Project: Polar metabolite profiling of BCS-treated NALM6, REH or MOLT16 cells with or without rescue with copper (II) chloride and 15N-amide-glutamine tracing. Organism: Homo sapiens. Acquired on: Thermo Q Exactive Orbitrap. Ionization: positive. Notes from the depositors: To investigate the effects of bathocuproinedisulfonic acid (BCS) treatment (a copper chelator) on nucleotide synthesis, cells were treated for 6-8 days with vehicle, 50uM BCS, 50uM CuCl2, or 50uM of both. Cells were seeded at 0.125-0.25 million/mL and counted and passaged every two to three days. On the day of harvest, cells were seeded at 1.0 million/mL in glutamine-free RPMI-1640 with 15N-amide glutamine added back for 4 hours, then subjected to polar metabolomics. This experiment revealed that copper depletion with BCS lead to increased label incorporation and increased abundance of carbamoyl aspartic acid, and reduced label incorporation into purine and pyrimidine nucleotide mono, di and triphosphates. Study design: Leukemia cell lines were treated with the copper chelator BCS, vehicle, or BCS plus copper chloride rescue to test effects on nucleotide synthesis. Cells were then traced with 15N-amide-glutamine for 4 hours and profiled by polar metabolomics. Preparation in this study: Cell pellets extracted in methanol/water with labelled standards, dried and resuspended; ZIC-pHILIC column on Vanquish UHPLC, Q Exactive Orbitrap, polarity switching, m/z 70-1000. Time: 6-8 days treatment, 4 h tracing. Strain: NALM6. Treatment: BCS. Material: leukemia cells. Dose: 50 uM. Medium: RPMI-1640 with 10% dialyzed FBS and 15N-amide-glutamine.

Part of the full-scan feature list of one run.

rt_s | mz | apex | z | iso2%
550 | 249.107 | 4.3e5 | - | -
550 | 398.031 | 2.3e5 | - | -
550 | 85.052 | 2.2e5 | - | -
550 | 337.092 | 1.3e5 | - | -
550 | 174.087 | 1.0e5 | - | -
550 | 127.021 | 8.8e4 | - | -
550 | 155.010 | 7.9e4 | - | -
551 | 167.048 | 5.0e5 | - | -
551 | 508.123 | 2.0e5 | - | -
551 | 75.031 | 1.6e5 | - | -
551 | 108.011 | 1.5e5 | - | -
551 | 523.048 | 1.3e5 | - | -
553 | 236.076 | 2.7e5 | - | -
553 | 85.041 | 2.4e5 | - | -
553 | 611.082 | 8.8e4 | - | -
554 | 247.092 | 3.8e5 | - | -
554 | 140.082 | 3.7e5 | - | -
554 | 217.082 | 2.1e5 | - | -
554 | 136.087 | 1.8e5 | - | -
554 | 126.066 | 1.7e5 | - | -
554 | 152.082 | 1.1e5 | - | -
557 | 219.061 | 3.3e5 | - | -
557 | 201.051 | 3.2e5 | - | -
557 | 132.057 | 2.0e5 | - | -
557 | 313.142 | 8.4e4 | - | -
559 | 130.056 | 5.0e5 | - | -
559 | 486.071 | 4.0e5 | - | -
559 | 266.086 | 2.6e5 | - | -
559 | 222.061 | 2.6e5 | - | -
559 | 348.138 | 1.8e5 | - | -
559 | 183.040 | 1.8e5 | - | -
559 | 130.089 | 1.6e5 | - | -
559 | 271.984 | 1.5e5 | - | -
559 | 377.027 | 1.4e5 | - | -
559 | 485.075 | 1.2e5 | - | -
560 | 142.022 | 1.7e5 | - | -
561 | 360.148 | 2.6e5 | - | -
561 | 232.081 | 2.2e5 | - | -
563 | 73.076 | 7.5e4 | - | -
564 | 301.113 | 1.1e5 | - | -
566 | 394.076 | 4.9e5 | - | -
566 | 365.103 | 4.8e5 | - | -
566 | 215.066 | 4.3e5 | - | -
566 | 237.005 | 4.1e5 | - | -
566 | 134.058 | 3.9e5 | - | -
566 | 74.024 | 3.6e5 | - | -
566 | 88.039 | 3.4e5 | - | -
566 | 227.066 | 3.0e5 | - | -
566 | 157.061 | 2.6e5 | - | -
566 | 144.982 | 2.2e5 | - | -
566 | 197.056 | 2.1e5 | - | -
566 | 284.028 | 1.8e5 | - | -
566 | 456.059 | 1.7e5 | - | -
566 | 372.042 | 1.6e5 | - | -
566 | 318.080 | 1.6e5 | - | -
566 | 376.066 | 1.5e5 | - | -
566 | 393.081 | 1.3e5 | - | -
566 | 365.080 | 1.1e5 | - | -
566 | 373.036 | 1.1e5 | - | -
566 | 272.042 | 9.7e4 | - | -
566 | 258.060 | 8.9e4 | - | -
566 | 244.081 | 8.9e4 | - | -
566 | 99.055 | 8.9e4 | - | -
566 | 145.061 | 8.0e4 | - | -
566 | 163.050 | 6.7e4 | - | -
566 | 205.082 | 6.7e4 | - | -
566 | 415.062 | 5.9e4 | - | -
567 | 666.130 | 6.2e5 | 1 | -
567 | 257.076 | 6.2e5 | - | -
567 | 276.070 | 5.8e5 | - | -
567 | 276.997 | 5.4e5 | - | -
567 | 743.087 | 4.6e5 | 1 | -
567 | 146.045 | 4.3e5 | - | -
567 | 158.154 | 4.2e5 | - | -
567 | 393.102 | 3.7e5 | 1 | -
567 | 100.112 | 3.6e5 | - | -
567 | 293.097 | 3.6e5 | - | -
567 | 255.016 | 3.3e5 | - | -
567 | 322.075 | 3.0e5 | - | -
567 | 113.023 | 2.8e5 | - | -
567 | 190.071 | 2.7e5 | - | -
567 | 159.029 | 2.5e5 | - | -
567 | 214.032 | 2.4e5 | - | -
567 | 447.104 | 2.2e5 | - | -
567 | 248.076 | 2.1e5 | - | -
567 | 111.008 | 2.1e5 | - | -
567 | 264.070 | 2.1e5 | - | -
567 | 218.066 | 2.0e5 | - | -
567 | 435.018 | 1.7e5 | - | -
567 | 110.071 | 1.6e5 | - | -
567 | 270.053 | 1.6e5 | - | -
567 | 275.086 | 1.6e5 | - | -
567 | 260.075 | 1.4e5 | - | -
567 | 738.131 | 1.3e5 | - | -
567 | 164.055 | 1.3e5 | - | -
567 | 312.091 | 1.1e5 | - | -
567 | 342.101 | 1.1e5 | - | -
567 | 234.060 | 1.1e5 | - | -
567 | 130.022 | 1.1e5 | - | -
567 | 146.981 | 1.1e5 | - | -
567 | 274.091 | 1.1e5 | - | -
567 | 433.093 | 1.1e5 | - | -
567 | 188.055 | 1.1e5 | - | -
567 | 225.071 | 1.0e5 | - | -
567 | 337.029 | 9.8e4 | - | -
567 | 172.141 | 8.8e4 | - | -
567 | 216.050 | 8.7e4 | - | -
567 | 238.091 | 8.6e4 | - | -
567 | 175.090 | 8.4e4 | - | -
567 | 380.166 | 8.4e4 | - | -
567 | 362.107 | 8.0e4 | - | -
567 | 153.066 | 7.8e4 | - | -
567 | 167.034 | 6.9e4 | - | -
567 | 204.050 | 6.3e4 | - | -
567 | 115.050 | 6.2e4 | - | -
569 | 375.039 | 6.4e5 | 1 | -
569 | 206.066 | 5.7e5 | - | -
569 | 313.010 | 4.2e5 | - | -
569 | 329.060 | 3.9e5 | - | -
569 | 118.079 | 3.6e5 | - | -
569 | 537.042 | 3.4e5 | - | -
569 | 204.044 | 2.9e5 | - | -
569 | 156.029 | 2.8e5 | - | -
569 | 567.051 | 2.8e5 | - | -
569 | 239.066 | 2.7e5 | - | -
569 | 416.066 | 2.7e5 | 1 | -
569 | 231.061 | 2.6e5 | - | -
569 | 329.046 | 2.6e5 | - | -
569 | 742.090 | 2.5e5 | - | -
569 | 345.041 | 2.4e5 | - | -
569 | 136.061 | 2.4e5 | - | -
569 | 301.052 | 2.4e5 | - | -
569 | 492.114 | 2.3e5 | - | -
569 | 86.060 | 2.2e5 | - | -
569 | 320.059 | 2.1e5 | - | -
569 | 339.101 | 2.0e5 | - | -
569 | 693.130 | 2.0e5 | - | -
569 | 461.016 | 2.0e5 | - | -
569 | 340.086 | 2.0e5 | - | -
569 | 221.077 | 1.9e5 | - | -
569 | 155.045 | 1.9e5 | - | -
569 | 213.048 | 1.7e5 | - | -
569 | 347.057 | 1.6e5 | - | -
569 | 375.051 | 1.5e5 | - | -
569 | 398.014 | 1.5e5 | - | -
569 | 176.055 | 1.5e5 | - | -
569 | 249.118 | 1.4e5 | - | -
569 | 261.059 | 1.4e5 | - | -
569 | 304.064 | 1.4e5 | - | -
569 | 291.081 | 1.3e5 | - | -
569 | 296.096 | 1.2e5 | - | -
569 | 466.099 | 1.2e5 | - | -
569 | 157.080 | 1.2e5 | - | -
569 | 303.081 | 1.2e5 | - | -
569 | 144.029 | 1.1e5 | - | -
569 | 344.096 | 1.1e5 | - | -
569 | 127.039 | 1.0e5 | - | -
569 | 319.062 | 9.9e4 | - | -
569 | 246.060 | 9.5e4 | - | -
569 | 97.028 | 9.1e4 | - | -
569 | 230.065 | 9.0e4 | - | -
569 | 200.055 | 8.7e4 | - | -
569 | 214.071 | 8.5e4 | - | -
569 | 298.038 | 8.5e4 | - | -
569 | 240.035 | 8.4e4 | - | -
569 | 209.056 | 8.1e4 | - | -
569 | 252.071 | 8.0e4 | - | -
569 | 209.044 | 7.6e4 | - | -
569 | 289.053 | 7.1e4 | - | -
569 | 187.024 | 6.7e4 | - | -
569 | 305.096 | 6.5e4 | - | -
569 | 181.061 | 6.5e4 | - | -
569 | 183.077 | 6.5e4 | - | -
569 | 100.076 | 6.3e4 | - | -
569 | 223.092 | 6.1e4 | - | -
570 | 551.074 | 4.9e5 | 1 | -
570 | 160.060 | 4.6e5 | - | -
570 | 178.071 | 3.9e5 | - | -
570 | 281.060 | 3.0e5 | - | -
570 | 87.044 | 2.1e5 | - | -
570 | 324.091 | 2.0e5 | - | -
570 | 316.063 | 2.0e5 | - | -
570 | 249.071 | 1.8e5 | - | -
570 | 148.084 | 1.5e5 | - | -
570 | 196.082 | 1.5e5 | - | -
570 | 391.016 | 1.4e5 | - | -
570 | 379.135 | 1.2e5 | - | -
570 | 308.096 | 1.2e5 | - | -
570 | 290.086 | 1.1e5 | - | -
570 | 124.039 | 8.0e4 | - | -
570 | 118.050 | 6.8e4 | - | -
570 | 127.087 | 5.9e4 | - | -
572 | 252.107 | 5.5e5 | - | -
572 | 155.043 | 3.0e5 | - | -
572 | 146.165 | 2.3e5 | - | -
572 | 172.061 | 2.3e5 | - | -
572 | 85.041 | 1.4e5 | - | -
572 | 101.060 | 8.8e4 | - | -
572 | 205.086 | 5.6e4 | - | -
573 | 85.028 | 3.4e5 | - | -
573 | 507.113 | 2.8e5 | - | -
573 | 112.039 | 2.7e5 | - | -
573 | 163.133 | 1.6e5 | - | -
573 | 221.003 | 1.2e5 | - | -
573 | 285.068 | 1.0e5 | - | -
573 | 132.102 | 8.4e4 | - | -
573 | 75.031 | 7.3e4 | - | -
575 | 88.076 | 6.5e5 | - | -
575 | 101.071 | 3.7e5 | - | -
575 | 175.071 | 3.4e5 | - | -
575 | 338.118 | 2.9e5 | - | -
575 | 346.060 | 2.1e5 | - | -
575 | 192.024 | 1.9e5 | - | -
575 | 391.097 | 1.8e5 | - | -
575 | 170.043 | 1.7e5 | - | -
575 | 80.049 | 1.3e5 | - | -
575 | 98.984 | 1.2e5 | - | -
575 | 145.050 | 1.1e5 | - | -
575 | 232.092 | 1.0e5 | - | -
575 | 130.060 | 9.7e4 | - | -
575 | 279.091 | 7.9e4 | - | -
575 | 228.231 | 7.6e4 | - | -
576 | 317.081 | 3.9e5 | - | -
576 | 238.044 | 3.8e5 | - | -
576 | 349.031 | 1.9e5 | - | -
576 | 198.052 | 1.5e5 | - | -
576 | 384.113 | 1.4e5 | - | -
576 | 516.152 | 1.4e5 | - | -
576 | 332.077 | 1.4e5 | - | -
576 | 130.011 | 1.1e5 | - | -
576 | 364.103 | 8.9e4 | - | -
576 | 128.107 | 7.7e4 | - | -
576 | 135.102 | 6.5e4 | - | -
578 | 538.135 | 1.9e5 | - | -
578 | 199.144 | 9.3e4 | - | -
578 | 339.106 | 8.6e4 | - | -
578 | 226.037 | 8.1e4 | - | -
578 | 89.055 | 7.8e4 | - | -
579 | 154.990 | 2.5e5 | - | -
579 | 222.029 | 1.9e5 | - | -
581 | 295.112 | 1.7e5 | - | -
582 | 155.093 | 9.9e4 | - | -
582 | 79.043 | 8.3e4 | - | -
582 | 184.091 | 7.1e4 | - | -
583 | 101.071 | 4.6e5 | - | -
583 | 110.057 | 4.0e5 | - | -
583 | 156.042 | 2.6e5 | - | -
583 | 96.044 | 2.1e5 | - | -
583 | 113.071 | 1.6e5 | - | -
583 | 86.096 | 1.4e5 | - | -
583 | 117.066 | 1.1e5 | - | -
583 | 604.060 | 1.0e5 | - | -
583 | 73.076 | 8.8e4 | - | -
583 | 85.076 | 8.0e4 | - | -
583 | 154.098 | 7.5e4 | - | -
583 | 138.066 | 7.3e4 | - | -
583 | 284.031 | 6.2e4 | - | -
583 | 103.087 | 6.0e4 | - | -
583 | 167.045 | 5.7e4 | - | -
585 | 118.079 | 4.5e5 | - | -
585 | 185.071 | 4.0e5 | - | -
585 | 136.064 | 3.3e5 | - | -
585 | 112.087 | 2.2e5 | - | -
585 | 126.055 | 1.8e5 | - | -
585 | 345.104 | 1.4e5 | - | -
585 | 247.139 | 1.3e5 | - | -
585 | 122.071 | 1.2e5 | - | -
585 | 446.067 | 1.0e5 | - | -
585 | 298.095 | 1.0e5 | - | -
585 | 340.026 | 9.0e4 | - | -
585 | 227.183 | 8.1e4 | - | -
585 | 264.046 | 5.5e4 | - | -
586 | 139.123 | 1.9e5 | - | -
586 | 461.357 | 1.3e5 | - | -
586 | 97.076 | 1.2e5 | - | -
586 | 186.053 | 8.9e4 | - | -
586 | 298.038 | 7.6e4 | - | -
588 | 710.112 | 2.1e5 | - | -
589 | 179.093 | 5.7e5 | - | -
589 | 196.119 | 5.0e5 | - | -
589 | 153.077 | 4.4e5 | - | -
589 | 98.984 | 4.0e5 | - | -
589 | 137.082 | 4.0e5 | - | -
589 | 178.109 | 3.0e5 | - | -
589 | 99.055 | 3.0e5 | - | -
589 | 149.082 | 2.7e5 | - | -
589 | 167.093 | 2.2e5 | - | -
589 | 85.040 | 2.2e5 | - | -
589 | 166.109 | 2.0e5 | - | -
589 | 197.103 | 1.9e5 | - | -
589 | 202.109 | 1.5e5 | - | -
589 | 92.046 | 1.3e5 | - | -
589 | 123.080 | 9.7e4 | - | -
589 | 95.060 | 9.1e4 | - | -
589 | 75.055 | 6.0e4 | - | -
594 | 478.099 | 1.3e5 | - | -
594 | 494.093 | 1.2e5 | - | -
597 | 134.045 | 6.4e5 | - | -
597 | 116.071 | 2.6e5 | - | -
597 | 214.047 | 2.6e5 | - | -
597 | 376.025 | 2.1e5 | - | -
597 | 871.071 | 2.0e5 | - | -
597 | 272.998 | 1.8e5 | - | -
597 | 407.080 | 1.3e5 | - | -
597 | 247.092 | 1.3e5 | - | -
597 | 137.071 | 1.2e5 | - | -
597 | 102.128 | 9.1e4 | - | -
597 | 168.066 | 8.4e4 | - | -
598 | 125.000 | 6.5e5 | - | -
598 | 454.118 | 6.3e5 | - | -
598 | 437.091 | 6.1e5 | 1 | -
598 | 677.076 | 5.2e5 | 1 | -
598 | 155.010 | 5.1e5 | - | -
598 | 250.997 | 5.0e5 | - | -
598 | 310.112 | 4.9e5 | 1 | -
598 | 353.019 | 4.4e5 | - | -
598 | 649.091 | 3.8e5 | - | -
598 | 147.076 | 3.0e5 | - | -
598 | 378.149 | 2.7e5 | - | -
598 | 356.085 | 2.7e5 | - | -
598 | 404.999 | 2.3e5 | - | -
598 | 560.076 | 2.2e5 | - | -
598 | 279.081 | 2.2e5 | - | -
598 | 315.079 | 2.1e5 | - | -
598 | 336.139 | 2.1e5 | - | -
598 | 245.076 | 2.0e5 | - | -
598 | 699.060 | 1.8e5 | - | -
598 | 352.022 | 1.7e5 | - | -
598 | 311.067 | 1.6e5 | - | -
598 | 760.577 | 1.6e5 | - | -
598 | 199.144 | 1.6e5 | - | -
598 | 210.977 | 1.4e5 | - | -
598 | 340.987 | 1.3e5 | - | -
598 | 80.973 | 1.3e5 | - | -
598 | 194.085 | 1.2e5 | - | -
598 | 309.078 | 1.2e5 | - | -
598 | 126.266 | 1.1e5 | - | -
598 | 208.081 | 1.0e5 | - | -
598 | 721.042 | 9.8e4 | - | -
598 | 390.059 | 9.6e4 | - | -
598 | 281.060 | 9.5e4 | - | -
598 | 199.017 | 8.4e4 | - | -
598 | 102.091 | 8.2e4 | - | -
598 | 174.076 | 8.2e4 | - | -
598 | 231.073 | 7.5e4 | - | -
598 | 71.073 | 7.0e4 | - | -
600 | 269.098 | 5.7e5 | 1 | 13
600 | 346.068 | 3.5e5 | - | -
600 | 187.127 | 3.3e5 | - | -
600 | 72.044 | 2.5e5 | - | -
600 | 367.003 | 2.1e5 | - | -
600 | 543.026 | 2.0e5 | - | -
600 | 176.961 | 1.9e5 | - | -
600 | 530.055 | 1.8e5 | - | -
600 | 361.086 | 1.4e5 | - | -
600 | 377.164 | 1.3e5 | - | -
600 | 857.075 | 1.2e5 | - | -
600 | 86.096 | 1.2e5 | - | -
600 | 228.232 | 1.2e5 | - | -
600 | 313.142 | 1.1e5 | - | -
600 | 663.451 | 1.1e5 | - | -
600 | 245.193 | 1.1e5 | - | -
600 | 129.102 | 1.1e5 | - | -
600 | 142.123 | 1.0e5 | - | -
600 | 234.097 | 9.7e4 | - | -
600 | 212.090 | 9.1e4 | - | -
600 | 212.100 | 8.9e4 | - | -
600 | 202.180 | 6.9e4 | - | -
600 | 364.071 | 6.6e4 | - | -
601 | 321.043 | 6.1e5 | - | -
601 | 347.070 | 6.0e5 | - | -
601 | 322.087 | 5.8e5 | - | -
601 | 338.083 | 5.2e5 | - | -
601 | 584.144 | 5.0e5 | 1 | -
601 | 329.060 | 4.6e5 | - | -
601 | 280.135 | 3.8e5 | - | -
601 | 196.060 | 3.4e5 | - | -
601 | 277.054 | 2.9e5 | - | -
601 | 238.092 | 2.6e5 | - | -
601 | 448.047 | 2.2e5 | - | -
601 | 399.249 | 2.1e5 | - | -
601 | 216.984 | 2.1e5 | - | -
601 | 218.078 | 1.8e5 | - | -
601 | 561.010 | 1.7e5 | - | -
601 | 426.982 | 1.4e5 | - | -
601 | 249.107 | 1.4e5 | - | -
601 | 102.068 | 1.3e5 | - | -
601 | 258.983 | 1.2e5 | - | -
601 | 162.055 | 1.1e5 | - | -
601 | 309.226 | 1.1e5 | - | -
601 | 323.095 | 1.0e5 | - | -
601 | 398.093 | 1.0e5 | - | -
601 | 256.263 | 9.6e4 | - | -
601 | 387.015 | 8.7e4 | - | -
601 | 227.066 | 8.7e4 | - | -
601 | 184.140 | 8.3e4 | - | -
601 | 357.037 | 7.4e4 | - | -
603 | 489.114 | 6.0e5 | 1 | -
603 | 602.155 | 5.1e5 | 1 | -
603 | 296.130 | 3.6e5 | - | -
